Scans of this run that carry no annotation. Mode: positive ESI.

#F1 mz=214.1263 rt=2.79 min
98.0609	318
125.9927	318
131.0622	290
144.0606	369
145.0789	658
146.0797	812
148.0668	323
160.0905	783
163.1455	652
167.1043	329
174.1029	670
188.1185	999
200.0427	624
206.0493	323

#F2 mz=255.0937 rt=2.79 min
95.0519	297
131.0667	297
144.9600	286
151.0622	286
167.0879	335
177.0598	292
192.0351	302
196.9564	330
226.0761	286
238.0006	292
239.0002	394
239.9948	340
253.0179	999
253.1461	410

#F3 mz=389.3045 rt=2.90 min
137.1012	56
148.0767	56
151.0907	54
155.1121	53
178.1203	81
205.1328	999
206.0664	51
206.1357	271
223.1317	52
237.0947	56
273.1160	62
277.1556	69
371.2372	71
376.2337	59

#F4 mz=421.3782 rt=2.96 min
125.0629	184
229.1114	223
244.1426	188
249.1641	216
269.0877	205
283.1443	999
311.1747	251
323.1429	188
331.0813	259
363.0735	191
384.6967	202
401.2314	220
419.1696	266
419.2434	205

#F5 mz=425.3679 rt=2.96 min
191.0799	152
203.0819	239
213.1071	84
231.1218	100
241.0949	101
283.1441	999
284.1501	303
309.1509	104
311.1728	127
325.0955	102
341.1826	180
342.1900	90
407.2309	125
423.2298	141

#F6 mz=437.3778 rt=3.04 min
119.0229	183
119.0859	158
121.0634	168
125.1029	161
187.1406	158
214.9319	183
299.1379	204
307.1482	155
402.4543	168
406.1510	158
409.1881	177
434.2114	186
434.2920	189
435.2338	999

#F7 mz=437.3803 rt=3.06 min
141.0717	354
163.0079	204
221.1206	224
264.1310	232
271.0988	208
305.1527	212
349.1624	452
350.7221	228
402.2273	338
409.8362	216
435.1523	299
435.1899	362
435.2354	999
435.3174	315

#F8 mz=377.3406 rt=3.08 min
139.1069	118
143.0779	125
167.0683	120
173.0997	208
177.0937	118
222.1080	127
231.1565	129
235.0937	122
298.1251	149
301.0608	120
313.1313	118
323.2175	125
328.1547	127
375.2147	999

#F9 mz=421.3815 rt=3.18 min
149.0235	265
165.1273	288
187.1095	274
189.1207	242
205.0901	297
267.1598	246
284.1356	256
286.9700	246
289.0466	256
297.1844	372
303.1549	427
405.1905	279
419.2428	999
419.4722	256

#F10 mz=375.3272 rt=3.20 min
151.1151	165
163.0192	197
207.1091	165
236.0844	177
252.0691	165
307.2768	168
324.1941	162
339.2615	177
355.3022	174
357.2026	533
358.2068	226
359.2287	180
362.6759	174
373.2014	999

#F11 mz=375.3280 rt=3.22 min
99.0790	267
107.0792	297
149.1030	262
161.1066	287
183.1185	277
193.0447	302
207.1317	267
219.0142	317
246.1087	262
265.0928	272
303.1398	272
357.2031	999
373.1977	930
373.2861	277

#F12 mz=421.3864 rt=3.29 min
97.0176	237
137.0620	192
149.0463	207
155.0744	207
173.0998	204
175.1134	204
190.0477	207
192.9221	215
370.3142	196
375.1697	189
375.2313	270
379.2039	200
419.1947	255
419.2393	999

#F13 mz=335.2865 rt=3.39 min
91.0542	305
129.0685	360
131.0866	460
159.1156	410
201.1258	410
235.1386	475
281.1862	350
299.2001	560
300.1992	345
317.2060	649
318.2187	300
319.2306	479
320.2501	360
333.2033	999

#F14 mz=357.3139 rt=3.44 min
129.0819	595
140.0665	574
144.9929	531
152.1443	585
177.1461	542
177.1700	553
211.0803	627
258.1682	585
288.9416	723
293.1777	627
311.1826	988
321.2030	872
341.2061	553
355.1883	999

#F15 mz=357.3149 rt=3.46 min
121.1027	259
129.0345	270
135.1173	443
151.1105	292
159.0812	319
207.1759	281
216.0466	265
228.1284	265
293.1718	605
321.2040	999
323.2016	319
341.2044	972
355.1899	421
355.2491	270

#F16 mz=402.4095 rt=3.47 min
105.0701	729
179.1139	688
188.1183	580
207.1358	810
215.1643	648
245.1120	580
257.1910	688
304.2365	999
323.2155	634
347.1292	608
349.1732	608
352.0173	810
373.7210	662
374.1981	594

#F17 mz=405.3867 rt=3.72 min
167.9761	271
177.1733	284
192.0747	290
238.9808	271
263.0352	320
264.9879	284
270.9843	277
298.2152	265
299.2056	339
317.2067	265
326.0523	302
345.2054	314
398.2204	302
403.2440	999

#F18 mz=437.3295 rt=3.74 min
169.0972	605
230.1139	723
239.1628	933
251.0515	644
261.1638	657
279.0948	749
299.2022	683
307.9380	592
325.6824	683
326.0631	683
357.2070	999
376.1573	946
379.1638	671
407.3688	749

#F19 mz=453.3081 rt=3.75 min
237.1756	21
239.1619	999
240.1629	119
321.2024	22
334.9139	23
409.1779	32

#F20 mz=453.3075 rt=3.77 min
131.0885	33
131.1136	26
195.0422	26
214.2234	30
239.1620	999
239.2141	28
240.1648	144
265.1305	27
267.0921	27
269.0749	27
279.1580	24
304.1648	27
307.0901	26
451.2641	35

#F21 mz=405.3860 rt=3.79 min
133.0665	344
177.0118	297
206.0612	364
211.0089	297
211.0869	304
219.1438	358
239.0393	324
241.1203	304
279.1913	324
291.1012	364
310.6990	445
349.1724	337
359.1924	311
403.2471	999

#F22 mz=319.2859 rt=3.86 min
145.1007	71
161.0964	63
171.1155	51
185.1000	66
185.1326	65
191.1831	54
239.1627	999
240.1658	267
243.1421	64
299.2035	113
300.2057	56
301.2130	103
317.1707	63
317.2136	92

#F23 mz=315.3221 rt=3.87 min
113.0656	49
128.0631	43
137.0952	42
140.0275	64
163.1485	43
183.1372	43
187.0596	43
197.1270	47
239.1623	999
240.1672	161
252.2645	57
271.2122	46
281.1956	58
295.2282	70

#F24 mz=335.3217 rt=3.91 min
107.0529	192
149.0985	172
177.1272	178
187.0823	118
187.1123	162
205.1635	132
230.1401	130
287.1421	162
299.2040	236
301.2176	118
317.2075	218
318.2226	154
319.2257	122
333.2045	999

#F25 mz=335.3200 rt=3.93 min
137.0956	341
149.0987	364
153.1424	258
160.1345	253
165.0948	401
191.1902	332
199.1115	290
205.1736	281
221.1215	391
259.1357	272
299.2041	493
301.2089	382
319.2255	456
333.2017	999

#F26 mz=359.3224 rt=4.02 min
177.1367	100
189.0622	92
199.1125	92
254.0058	123
260.2014	90
261.1491	106
269.0437	90
280.1045	106
294.2480	94
304.1284	104
305.2173	121
327.2159	98
341.2162	156
357.2036	999

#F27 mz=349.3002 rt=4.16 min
131.0838	308
182.2359	418
183.1207	308
218.1727	322
229.1709	377
283.0991	397
307.1823	328
307.2576	356
311.9327	322
320.9046	342
333.2013	315
341.2374	383
347.1840	999
347.2581	705

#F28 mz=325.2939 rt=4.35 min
127.0346	485
135.0081	435
165.0390	485
221.2434	505
234.0336	445
245.0948	415
277.2176	415
285.2764	999
287.2180	544
293.0949	445
299.9713	445
305.2461	485
307.1227	425
323.1071	425

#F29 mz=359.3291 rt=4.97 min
137.0644	571
188.9494	584
197.0982	597
205.1310	584
232.8291	597
251.1490	778
252.1212	934
272.1219	610
277.1502	623
277.1778	896
279.2509	649
293.0869	688
357.1396	999
357.1995	869

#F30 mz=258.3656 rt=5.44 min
101.0621	884
119.0916	768
125.0908	788
129.9846	884
134.0607	922
179.9677	807
187.1353	749
189.1658	864
196.9727	845
198.1052	768
207.1811	596
219.1023	730
239.2356	999
240.2615	749

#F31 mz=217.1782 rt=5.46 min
125.0195	686
134.9558	656
143.1408	850
143.9991	731
144.0970	745
150.0494	701
158.0474	999
162.9906	731
175.0742	790
178.0564	686
178.9470	656
186.1077	910
205.0881	790
215.1237	910

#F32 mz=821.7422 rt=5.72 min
134.1002	381
207.1434	999
208.1634	374
342.2056	353
343.2231	353
447.2485	435
450.0404	320
515.3407	388
561.3147	639
625.1469	306
657.8138	326
756.1049	333
762.9645	388
765.4341	326

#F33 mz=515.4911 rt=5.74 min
302.1374	708
303.1273	999
319.0405	799
338.8164	799
351.6887	708
363.9464	708
375.0834	835
390.8912	871
437.5335	835
451.2188	690
453.2921	835
484.1911	781
496.3633	981
513.3372	835

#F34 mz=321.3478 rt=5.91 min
145.1022	423
148.1184	459
183.9079	450
192.8950	522
207.1654	549
213.9673	441
244.9070	432
281.2487	441
301.2088	549
302.2166	450
303.1374	423
303.2273	999
319.1597	459
319.2263	648

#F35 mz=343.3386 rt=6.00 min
105.0701	175
161.1314	171
175.1517	198
176.1418	256
185.1411	182
200.1474	178
208.0807	205
211.1485	175
237.1548	192
303.2321	558
325.2128	999
326.2188	380
341.2107	303
341.2685	474

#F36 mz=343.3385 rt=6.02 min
113.0668	163
132.0943	110
181.1266	110
212.0487	185
243.2108	122
265.1828	108
285.2224	166
303.2336	386
305.2553	118
313.2220	122
325.2131	999
326.2164	219
341.2001	170
341.2662	310

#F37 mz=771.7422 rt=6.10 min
97.0683	641
132.9966	851
158.9625	654
270.9809	592
320.1647	641
321.2301	999
339.1977	617
419.2330	604
589.9585	752
649.2336	703
661.4169	728
672.0463	764
722.4050	641
769.5467	912

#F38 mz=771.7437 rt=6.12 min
106.0327	845
165.0529	884
243.9370	845
270.1039	826
287.9793	845
322.2401	884
383.2389	826
560.2728	999
655.7238	922
683.9307	903
707.1017	999
754.4432	865
769.4529	941
771.7475	884

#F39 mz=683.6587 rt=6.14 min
189.1254	824
212.0715	777
372.7407	729
388.6917	729
411.1106	697
515.3231	682
521.2114	697
559.3125	919
585.3091	729
588.2828	824
589.3208	745
589.3836	697
597.3125	999
668.3223	919

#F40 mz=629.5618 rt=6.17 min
103.0383	235
185.0407	329
243.0802	354
297.2845	213
301.1466	431
313.2742	367
334.2944	213
360.1722	235
373.1042	410
422.8884	277
497.3043	999
498.3152	550
568.0801	226
618.8803	226

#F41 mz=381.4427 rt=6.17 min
157.0996	198
163.1490	87
169.1028	101
179.0836	91
183.1141	113
195.1143	234
196.1162	86
197.1311	111
208.1300	111
211.1494	110
235.1497	130
251.1744	95
363.3060	999
364.3124	251

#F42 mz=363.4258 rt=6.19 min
142.0773	637
155.0883	684
157.1033	480
169.1554	409
171.1122	464
197.1318	944
208.1180	684
209.1340	999
210.1393	621
223.1432	629
235.1494	448
237.1641	574
347.2528	535
361.2347	849

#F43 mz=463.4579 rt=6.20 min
156.0732	796
175.0701	925
195.0905	796
206.9915	814
223.0320	814
247.0862	999
266.9970	962
299.1816	851
303.1489	832
314.1911	943
337.1660	851
343.2153	796
357.2109	814
402.0959	870

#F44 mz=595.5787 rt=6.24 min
155.0686	733
158.9616	733
181.1240	749
183.0867	849
186.0818	799
211.0854	666
232.1506	815
347.1746	666
351.0781	799
357.1360	749
358.0239	815
363.1736	999
549.2532	716
553.2228	699

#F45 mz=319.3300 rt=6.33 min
93.0708	422
103.0552	405
125.1320	379
137.0551	396
173.0786	422
187.1155	405
207.1444	422
220.9048	482
241.2025	379
248.1426	387
284.1988	379
288.8768	422
304.2393	500
317.2135	999

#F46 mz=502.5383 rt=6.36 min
121.0720	170
133.0983	202
149.0946	166
158.9684	173
191.1457	177
291.2272	184
359.2083	635
421.2129	188
425.1481	191
468.7982	180
481.3236	162
485.3487	999
485.4069	357
486.3549	548

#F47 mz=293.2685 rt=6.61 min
91.0530	278
98.0616	283
99.0413	256
129.0532	224
142.1223	240
149.0226	604
152.0247	235
156.9409	273
158.9607	230
159.1244	251
160.1309	999
182.0528	256
226.1135	235
273.2111	240

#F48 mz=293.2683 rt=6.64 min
54.9886	470
96.0818	461
112.0798	435
149.0298	453
158.9629	837
160.1306	999
166.0940	478
180.9541	410
196.0968	487
222.9270	410
241.0674	453
249.2259	410
250.0527	427
257.2361	470

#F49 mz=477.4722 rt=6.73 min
135.0922	636
145.1091	623
178.1232	805
186.0863	610
189.0867	636
255.0521	805
272.9464	597
281.0760	727
314.0181	727
321.2590	701
402.2398	636
475.2996	999
475.3633	818
475.8040	662

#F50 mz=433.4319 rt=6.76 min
127.0363	722
142.0573	639
161.0987	611
210.8356	749
226.9539	708
293.1683	639
316.1369	680
330.2325	652
353.2881	652
400.3224	652
415.3129	999
431.2711	652
431.4093	680
431.7682	625

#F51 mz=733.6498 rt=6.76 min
253.2028	343
341.2554	351
367.1958	343
368.2147	343
387.2696	468
465.2021	390
477.2704	382
486.3316	343
522.3218	437
567.8826	343
620.3289	999
621.3318	422
705.4150	437
711.4868	398

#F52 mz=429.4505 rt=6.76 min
151.0137	462
161.0964	462
173.0793	518
193.1021	471
202.1331	415
237.1235	415
255.2045	433
265.1594	424
271.1569	999
271.2068	405
272.1283	433
296.6844	500
363.3058	452
412.3057	415

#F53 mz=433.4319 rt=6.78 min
123.1199	490
142.0620	509
144.0897	471
179.2107	442
226.9487	999
293.1382	548
317.1671	423
335.1170	490
360.0930	432
388.3391	471
393.1215	480
411.0258	480
431.3677	596
431.7852	432

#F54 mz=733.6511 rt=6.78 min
288.9299	274
301.1769	285
339.2088	285
347.2147	296
370.1794	269
375.2381	313
477.2709	450
493.2269	318
529.6774	291
563.2692	340
620.3267	999
663.4470	285
705.4286	351
730.4865	329

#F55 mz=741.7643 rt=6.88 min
301.9478	25
308.2625	26
309.2031	432
310.2030	72
311.2090	31
454.3238	34
455.3130	999
455.3974	33
456.3148	345
457.3234	57
473.3238	31
534.3270	24
542.9250	24
644.9448	25

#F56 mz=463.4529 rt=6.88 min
95.0841	653
125.0594	599
174.0231	693
177.1235	599
188.0661	999
192.1358	626
196.9925	719
199.1150	640
241.1945	653
257.1792	613
310.2113	693
316.1584	680
326.9004	813
365.2961	626

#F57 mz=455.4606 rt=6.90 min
133.0859	534
165.0896	615
227.1332	500
242.1538	580
271.1632	580
310.2750	662
315.1712	790
315.2222	546
315.6639	755
316.1751	627
318.1788	592
371.1957	557
431.1915	522
453.3046	999

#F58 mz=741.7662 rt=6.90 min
229.0895	21
309.2034	158
310.2061	26
311.2606	21
336.7007	20
455.3132	999
456.2436	20
456.3154	287
457.2127	23
457.3203	33

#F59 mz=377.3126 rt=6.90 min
107.0776	52
142.0838	63
189.0460	66
191.0484	52
222.1413	54
248.0817	52
271.7944	58
309.2039	999
309.3084	59
310.2080	270
311.2114	101
317.7034	54
351.8022	68
375.2498	88

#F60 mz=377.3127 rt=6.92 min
155.0879	61
183.1240	60
185.0190	63
206.1278	73
253.1435	63
309.2047	999
309.2562	64
310.2089	169
313.1628	57
317.1683	79
325.2521	57
335.2567	57
375.1317	78
375.2494	102

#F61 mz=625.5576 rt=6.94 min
111.1218	641
149.1324	628
157.0914	653
203.0513	692
246.0240	653
314.2794	653
338.0896	756
339.1725	641
461.3065	705
497.3104	589
520.7104	935
535.8009	628
552.3314	666
623.3693	999

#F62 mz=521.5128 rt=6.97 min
137.0583	614
165.0910	713
173.1269	742
265.1699	599
309.2061	599
323.0059	614
373.9069	728
416.2350	656
457.3222	870
462.2940	628
463.9811	614
475.2604	699
483.3399	785
519.3247	999

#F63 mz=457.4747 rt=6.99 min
143.0839	312
147.0837	368
213.1245	391
258.2206	360
259.1967	431
285.1471	320
289.0815	360
316.1763	344
353.3073	352
393.2210	400
399.3602	360
438.3286	368
439.3151	999
440.3176	424

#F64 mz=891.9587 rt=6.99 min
171.0023	83
189.0868	81
271.9942	93
293.0326	79
309.2041	78
331.0977	74
373.1144	73
457.3305	999
458.3408	220
458.4940	83
459.3293	98
490.1484	76
546.3196	85
669.8854	79

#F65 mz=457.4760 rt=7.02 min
156.0429	549
208.0083	649
225.1043	537
267.0649	724
309.1949	537
311.0916	549
315.1795	999
316.1822	612
320.1331	549
343.2743	574
363.3188	612
407.7494	637
426.2471	699
439.3165	937

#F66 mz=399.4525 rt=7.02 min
143.0862	188
155.0858	172
157.1024	259
159.1158	209
175.1096	194
195.1141	150
208.1276	168
209.1317	176
223.1456	176
269.1904	157
363.3053	999
364.3056	417
381.3145	511
382.3184	139

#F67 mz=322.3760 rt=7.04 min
147.0860	408
161.0963	520
163.1534	479
175.1088	377
221.1781	561
228.1835	673
234.8954	479
237.2156	418
267.1754	693
277.1768	459
278.9119	438
285.2107	500
303.2283	479
305.2459	999

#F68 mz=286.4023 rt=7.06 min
111.1143	621
126.0962	225
147.9704	280
167.0804	274
199.1683	347
205.1884	244
207.0623	268
208.1144	225
220.9296	524
257.2461	231
269.0519	250
276.1342	292
284.2948	286
284.3319	999

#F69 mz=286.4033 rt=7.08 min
107.0462	323
111.1130	323
119.0042	316
138.1010	272
141.9575	301
146.1220	419
199.1693	367
199.2549	367
201.1947	360
227.1382	375
245.9011	345
269.2145	345
284.2947	639
284.3313	999

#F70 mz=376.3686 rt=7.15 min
106.0708	623
157.0985	737
174.9639	803
177.1393	835
211.1217	672
231.1020	754
239.0054	835
269.2150	639
291.2298	966
326.1990	999
335.2338	754
344.7021	688
355.1755	704
359.3008	639

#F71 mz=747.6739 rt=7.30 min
203.0672	637
231.1407	624
256.9838	674
265.9792	662
310.0071	587
341.1458	624
414.2584	824
491.2925	700
561.8710	749
563.2773	824
595.7629	587
635.3402	999
674.5255	674
719.4431	650

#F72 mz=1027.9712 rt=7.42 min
150.0553	816
156.0661	849
185.0383	932
205.0667	766
265.9643	766
357.0268	766
389.2222	999
466.3270	899
513.2981	733
542.6736	733
560.4953	749
929.6061	733
942.6395	882
944.5807	783

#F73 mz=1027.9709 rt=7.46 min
223.0268	440
226.9566	999
400.2641	335
402.1891	363
611.2498	328
616.3863	349
631.3796	391
730.4202	398
730.4829	405
744.3218	405
924.5678	678
942.5898	356
943.5735	601
982.2688	391

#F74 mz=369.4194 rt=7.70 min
187.1422	693
204.1337	902
207.1352	596
234.9119	821
241.2112	628
243.9537	596
269.2752	709
289.1703	564
316.9595	644
317.1012	693
320.1021	661
321.1603	677
324.3165	789
361.2092	999

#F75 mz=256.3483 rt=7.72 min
130.1218	830
137.0967	584
139.1451	553
193.1286	999
195.1357	783
213.1344	569

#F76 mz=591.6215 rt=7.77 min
123.1168	49
163.1165	50
255.8768	59
340.3066	55
369.2987	71
397.3525	63
400.3233	46
411.3598	999
412.3669	291
412.4215	71
413.3690	75
429.3735	223
439.9360	51
589.3425	49

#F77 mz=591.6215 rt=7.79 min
157.0970	44
221.2293	24
244.2175	23
313.2822	27
379.3418	36
395.3504	30
397.3503	41
411.3605	999
412.3643	292
413.3685	63
415.3405	24
429.3695	118
430.3745	29
589.3872	40

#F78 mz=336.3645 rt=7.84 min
96.0421	133
138.1234	117
152.1033	139
194.0777	142
195.0874	293
209.1068	199
224.1289	999
225.1299	176
225.1798	126
250.1075	119
267.1697	114
299.6949	133
311.9490	112
317.1981	121

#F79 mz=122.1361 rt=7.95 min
94.0696	286
103.9538	280
104.0127	353
106.0634	536
107.0734	999
108.0757	250

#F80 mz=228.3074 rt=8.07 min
96.0853	322
126.9527	405
129.9700	339
139.9891	471
145.9269	999
158.9735	372
163.9620	405
181.9558	330
183.1844	405
186.9574	875
203.1063	529
210.1215	471
210.2233	487
217.0154	347

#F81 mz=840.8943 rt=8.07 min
141.0883	675
164.0865	778
167.0692	700
226.9571	999
250.9019	700
259.1341	778
285.0746	752
331.1978	623
332.2986	648
341.2881	688
628.4590	726
661.4774	882
677.3635	843
737.4556	623

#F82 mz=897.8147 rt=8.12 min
301.0866	390
329.1212	152
373.1077	213
415.1703	181
457.2017	197
471.2340	146
497.3021	730
498.3223	161
613.3556	177
625.3526	999
626.3536	217
679.3882	177
791.4142	155
895.5025	137

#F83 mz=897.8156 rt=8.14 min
185.0454	218
226.9494	202
301.0891	184
313.2708	200
329.1164	184
373.1121	188
443.1790	165
497.3085	451
498.3069	404
613.3534	216
625.3580	999
626.3602	432
863.5021	418
895.4912	302

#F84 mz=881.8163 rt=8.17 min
415.1607	346
497.3188	376
498.3160	312
613.3467	410
623.3802	410
625.3568	999
626.3661	559
639.3775	401
681.3845	414
719.3950	312
721.4480	363
745.4246	337
793.4409	440
879.5181	696

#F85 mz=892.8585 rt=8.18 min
301.0902	173
313.2729	646
314.2787	145
373.1103	150
387.1250	339
429.1669	208
441.1369	178
497.3078	383
563.2312	138
613.3493	150
625.3533	999
626.3580	401
652.3815	152
737.4299	168

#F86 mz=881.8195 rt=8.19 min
185.0414	286
301.0886	345
313.2719	330
373.1088	232
497.3108	577
625.3583	999
626.3195	217
626.3710	306
641.3639	202
681.3817	369
719.3992	280
847.5292	437
863.4976	247
879.5125	538

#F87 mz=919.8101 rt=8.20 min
163.0622	422
185.0457	458
201.0287	422
242.9184	394
267.1424	412
281.0554	431
287.3174	403
369.8340	467
385.1833	403
427.1730	403
460.3167	458
476.1642	403
537.2975	999
837.5146	440

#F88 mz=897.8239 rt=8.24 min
301.0852	364
315.1107	415
373.1106	482
389.1883	337
423.3172	306
497.3033	835
613.3442	411
625.3506	999
626.3665	353
639.3768	407
697.3795	329
775.4293	407
863.5289	443
895.4815	372

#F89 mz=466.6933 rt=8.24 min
135.1081	848
173.1178	999
188.0284	726
243.2769	605
260.9497	772
281.2172	605
333.6918	696
391.1876	726
400.2909	908
406.9663	620
420.3277	711
447.3612	787
464.3569	620
464.5670	635

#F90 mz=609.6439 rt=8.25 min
175.1094	139
185.1356	144
191.0546	171
200.1540	129
225.1651	157
245.2207	146
253.1920	176
393.3493	999
411.3631	950
412.3631	707
413.3673	152
429.3720	431
430.3764	191
447.3812	144

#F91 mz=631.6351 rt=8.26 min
113.1310	64
119.0886	76
159.1161	69
177.0136	63
201.1624	68
203.0524	999
335.2118	68
411.3636	83
412.3627	137
511.3868	66
613.4048	357
614.4089	410
614.4930	66
615.4147	103

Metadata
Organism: Cyanobacteria
Instrument: maXis
Preparation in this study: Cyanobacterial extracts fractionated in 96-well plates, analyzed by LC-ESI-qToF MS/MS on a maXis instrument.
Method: LC-ESI-qToF MS/MS, maXis
Project: Cyanobacteria
